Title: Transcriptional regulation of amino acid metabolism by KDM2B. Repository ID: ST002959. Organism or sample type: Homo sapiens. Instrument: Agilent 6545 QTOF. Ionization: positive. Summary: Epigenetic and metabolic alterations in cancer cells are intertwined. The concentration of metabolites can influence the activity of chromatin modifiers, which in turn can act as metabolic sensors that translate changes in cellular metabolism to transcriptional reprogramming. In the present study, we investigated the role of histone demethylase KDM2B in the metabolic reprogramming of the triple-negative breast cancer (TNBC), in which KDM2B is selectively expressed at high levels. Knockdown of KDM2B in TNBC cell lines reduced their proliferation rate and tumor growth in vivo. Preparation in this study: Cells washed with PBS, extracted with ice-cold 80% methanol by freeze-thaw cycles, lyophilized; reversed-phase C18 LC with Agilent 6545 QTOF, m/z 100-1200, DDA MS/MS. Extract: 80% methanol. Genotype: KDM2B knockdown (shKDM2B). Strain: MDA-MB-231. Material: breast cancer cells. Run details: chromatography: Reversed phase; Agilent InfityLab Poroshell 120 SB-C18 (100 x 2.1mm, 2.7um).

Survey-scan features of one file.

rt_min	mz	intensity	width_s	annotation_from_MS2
14.93	277.1793	2.0e6	5
14.93	161.0957	1.9e6	4
14.93	294.2052	1.5e6	4
14.95	327.0778	9.9e6	4
14.95	239.2109	2.1e6	15	C14H27N2O+
14.96	344.1043	2.4e6	4
15.03	107.0493	4.7e6	4
15.03	379.1197	1.7e6	4
15.05	296.2219	5.8e7	4
15.05	365.1401	1.6e6	4
15.06	332.1187	1.9e6	37
15.10	235.1688	1.7e7	4
15.13	427.1165	2.4e7	5
15.16	223.0630	1.5e6	39
15.20	332.3299	2.3e6	6
15.22	279.2059	1.3e8	4
15.22	219.1736	1.4e7	4
15.22	324.2629	3.3e6	4
15.22	557.4057	2.0e6	3	C32H53N4O4+
15.23	242.2834	2.7e6	5
15.23	269.2583	1.8e6	5
15.24	277.1793	1.1e7	4
15.24	298.3462	1.9e6	5
15.24	291.1945	1.7e6	4
15.25	249.1842	2.3e7	4
15.26	297.0818	1.5e6	43
15.34	498.2676	2.5e6	4
15.34	271.2259	2.0e6	5	C16H31O3+
15.34	257.2103	1.8e6	5
15.36	343.1528	2.5e6	6
15.37	360.1798	3.0e6	6
15.40	258.2790	8.2e7	4
15.40	332.3299	6.7e6	5
15.46	425.1371	1.6e6	5
15.49	154.9553	1.4e6	619
15.51	162.9888	2.4e6	277
15.55	279.1584	2.7e7	4
15.55	149.0229	4.2e6	3
15.55	181.0492	3.4e6	5
15.59	313.1423	1.9e7	4
15.59	91.0545	2.3e6	4
15.59	358.2009	1.8e6	4
15.59	330.1687	1.6e6	4
15.61	329.1820	1.9e6	4
15.62	310.2012	7.8e7	4
15.62	307.2010	5.0e7	4
15.62	219.1736	3.4e7	4
15.62	247.1688	6.6e6	4	C16H23O2+
15.62	338.2318	5.5e6	4	C19H32NO4+
15.62	503.1478	3.1e6	8
15.62	407.1257	2.0e6	4
15.62	352.2590	1.8e6	4
15.67	332.3299	1.2e7	6	C23H42N+
15.69	253.2264	3.7e6	6
15.69	149.0120	2.9e6	73
15.72	200.2001	4.9e6	4	C12H26NO+
15.77	279.2058	1.8e6	34
15.79	291.2057	1.2e8	5
15.79	219.1737	9.4e7	5
15.79	336.2630	9.1e6	5
15.79	685.6050	5.5e6	5
15.79	581.4039	4.6e6	3
15.79	323.2324	2.5e6	5
15.79	717.5940	1.8e6	4
15.80	391.1305	1.6e6	5
15.82	293.1738	2.5e6	7
15.86	310.9136	1.8e6	183
15.93	271.2260	1.7e7	5
15.93	285.2413	1.6e7	5
15.94	288.2525	6.5e6	6
15.94	316.2834	2.1e6	5
15.98	293.1738	2.7e6	5
16.02	335.2318	1.8e6	5
16.03	399.2501	3.1e6	4	C18H39O7P [M+H]+
16.06	284.3308	1.9e6	6
16.08	255.2314	1.6e6	8	C16H31O2+
16.10	310.2363	8.2e6	3
16.12	319.2003	1.0e7	4
16.12	336.2271	1.9e6	4	C18H30N3O3+
16.18	360.3614	3.3e6	5
16.27	288.2520	3.7e6	4	C16H34NO3+
16.27	271.2260	2.6e6	5	C16H31O3+
16.27	285.2413	2.1e6	5	C17H33O3+
16.28	304.2476	4.4e6	4
16.28	199.1687	1.9e6	4
16.40	284.2943	1.7e6	10
16.42	228.1953	1.3e7	12	C13H26NO2+
16.42	360.3614	5.6e6	5
16.42	244.1903	3.6e6	12	C13H26NO3+
16.43	325.3203	1.8e6	11
16.46	271.2260	4.3e6	5	C16H31O3+
16.46	285.2413	2.3e6	5	C17H33O3+
16.46	288.2523	1.8e6	5	C16H34NO3+
16.48	281.2470	1.9e6	4	C18H33O2+
16.68	475.2955	2.0e6	12
16.70	271.2260	2.9e6	4
16.76	732.7387	1.7e7	12
16.76	746.7202	2.5e6	12
16.76	316.3106	2.0e6	23
16.77	338.3415	9.4e7	14	C22H44NO+
16.77	339.2050	1.8e6	4
16.80	383.3986	3.5e6	14
16.84	281.2580	2.5e6	9
16.91	299.2576	4.0e6	7	C18H35O3+
16.91	313.2730	3.0e6	7
16.95	88.1124	7.4e6	146
16.95	316.2834	2.0e6	5
16.97	420.3189	5.2e6	57
16.99	376.3419	5.3e6	7
16.99	359.3142	3.1e6	8
16.99	464.3722	2.3e6	53
17.00	310.3097	7.9e6	8
17.04	251.0459	1.9e6	4
17.09	88.0760	7.6e6	20
17.10	104.1070	2.2e6	3
17.12	103.1311	1.7e6	249
17.26	391.2830	9.0e6	7
17.26	100.1122	1.6e6	119
17.33	88.1124	6.9e6	14
17.44	336.3247	2.2e6	5
17.46	419.3154	1.8e7	58
17.46	566.4417	2.5e6	98
17.49	102.1280	2.2e7	292
17.50	343.2627	1.6e6	3
17.53	352.3201	1.9e6	5
17.60	353.3235	2.4e6	72
17.63	494.3187	5.1e6	7
17.65	477.2915	2.4e6	7
17.65	340.3564	2.0e6	9
17.66	438.3769	1.5e6	5
17.66	534.4352	1.5e6	20
17.67	570.4557	2.9e6	9	C29H64NO9+
17.68	336.3254	2.5e6	6
17.69	614.4830	2.2e6	9
17.76	411.4016	1.2e8	97
17.76	523.4377	2.1e7	73
17.76	437.4346	1.3e7	114
17.76	552.4274	5.0e6	70
17.76	165.0938	3.9e6	97
17.76	455.4263	2.8e6	97
17.76	526.4297	2.5e6	10
17.76	345.3172	2.1e6	87
17.76	482.4037	1.7e6	10
17.77	528.4672	3.4e6	73
17.84	449.3767	1.8e7	70
17.84	256.2623	3.4e6	4	Palmitamide, C16H33NO [M+H]+
17.85	444.4219	2.4e8	108
17.85	549.4902	5.7e7	83
17.85	412.4046	3.5e7	95
17.85	361.3122	1.3e7	98
17.85	513.4465	5.2e6	70
17.85	433.3305	4.8e6	39
17.85	179.1091	4.8e6	84
17.85	666.5337	4.4e6	62
17.85	410.3889	3.9e6	86
17.85	626.4658	2.8e6	52
17.85	447.4211	2.6e6	96
17.85	554.4472	1.9e6	58
17.85	356.3512	1.5e6	6	C22H46NO2+
17.92	385.3482	4.6e7	89
17.92	409.3848	1.3e7	89
17.92	564.4833	8.8e6	67
17.92	524.4360	4.0e6	72
17.94	510.4193	3.7e6	69
17.94	200.1638	1.7e6	5	C11H22NO2+
17.95	825.8270	7.2e6	40
17.95	551.4872	4.0e6	77
17.95	388.3671	4.0e6	91
17.95	840.8069	2.6e6	60
17.95	459.4409	2.4e6	111
17.95	157.1025	2.0e6	87
17.95	671.5634	1.8e6	60
17.96	93.0368	3.7e6	89	C3H9OS+
17.96	807.8152	2.7e6	12
17.97	431.4469	7.2e6	77
18.00	375.3278	7.3e6	84
18.01	123.0470	3.3e7	90	C4H11O2S+
18.01	104.1070	5.3e6	3
18.01	529.4460	2.6e6	68
18.01	124.0466	2.1e6	77
18.01	903.8216	2.0e6	45
18.01	470.4740	2.0e6	60
18.02	348.3091	7.5e6	5
18.02	331.2836	6.3e6	5
18.02	456.4579	4.8e6	51
18.02	125.0263	3.3e6	102
18.02	313.2725	1.5e6	5
18.03	430.4436	2.5e7	85
18.03	189.1300	9.5e6	87
18.03	531.4622	9.3e6	73
18.03	839.8050	4.4e6	69
18.03	567.4995	1.5e6	47
18.04	441.4115	1.5e8	89
18.04	548.4874	1.3e8	83
18.04	559.4927	4.9e7	72
18.04	545.4776	2.7e7	79
18.04	550.4877	1.2e7	83
18.04	527.4636	8.2e6	70
18.04	562.5034	5.0e6	74
18.04	902.8173	2.7e6	43
